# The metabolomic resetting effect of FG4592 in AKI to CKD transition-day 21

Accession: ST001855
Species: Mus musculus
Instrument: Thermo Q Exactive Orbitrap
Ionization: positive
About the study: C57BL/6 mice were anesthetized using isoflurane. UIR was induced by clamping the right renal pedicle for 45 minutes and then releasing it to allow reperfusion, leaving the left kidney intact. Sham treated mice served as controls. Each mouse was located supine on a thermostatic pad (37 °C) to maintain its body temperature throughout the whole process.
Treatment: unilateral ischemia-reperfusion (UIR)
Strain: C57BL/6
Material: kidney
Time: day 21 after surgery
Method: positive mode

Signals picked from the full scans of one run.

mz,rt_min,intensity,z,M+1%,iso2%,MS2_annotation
251.0,1.44,8.5e6,1,29,9,
131.1,1.44,8.3e6,1,13,-,
265.1,1.44,8.2e6,-,-,-,C12H17N4OS+
116.0,1.44,8.0e6,-,-,-,
259.1,1.44,7.1e6,1,7,-,
252.1,1.44,4.8e6,1,17,-,
104.1,1.46,3.5e8,1,10,-,
147.1,1.46,1.7e8,1,6,13,
148.1,1.46,1.1e8,1,6,3,
120.1,1.46,1.0e8,1,1,1,C4H10NO3+
126.0,1.46,6.8e7,-,-,-,C2H7NO3S [M+H]+
258.1,1.46,5.7e7,1,3,2,C8H21NO6P+
291.1,1.46,2.5e7,-,-,-,Argininosuccinic acid; C10H18N4O6 [M+H]+
268.1,1.46,1.7e7,1,10,1,C9H18NO8+
110.0,1.46,1.6e7,-,-,-,
185.1,1.46,1.2e7,1,17,-,
250.1,1.46,1.1e7,1,10,21,
295.1,1.46,1.1e7,-,-,-,C10H19N2O8+
131.0,1.46,8.9e6,1,12,28,
215.1,1.46,7.1e6,1,18,-,
190.1,1.46,4.9e6,-,-,-,
148.1,1.48,3.8e8,1,2,1,
184.1,1.48,7.2e7,1,20,3,
120.1,1.48,6.8e7,1,1,2,C4H10NO3+
99.0,1.48,5.5e7,-,-,-,
90.1,1.48,4.2e7,-,-,-,
118.1,1.48,3.1e7,1,6,7,
102.1,1.48,2.3e7,1,4,6,
288.1,1.48,2.2e7,1,8,3,C8H18NO8S+
187.1,1.48,1.3e7,-,-,-,
84.0,1.48,1.0e7,1,9,-,
252.1,1.48,8.7e6,1,9,18,
174.1,1.48,8.6e6,-,-,-,C8H16NO3+
144.1,1.48,8.4e6,-,-,-,
296.1,1.48,6.6e6,-,-,-,C10H18NO9+
137.1,1.48,5.5e6,1,11,-,
87.0,1.48,5.3e6,-,-,-,
162.1,1.50,3.0e8,1,7,-,C7H16NO3+
118.1,1.50,3.2e7,1,6,7,
104.1,1.50,2.5e7,1,5,-,
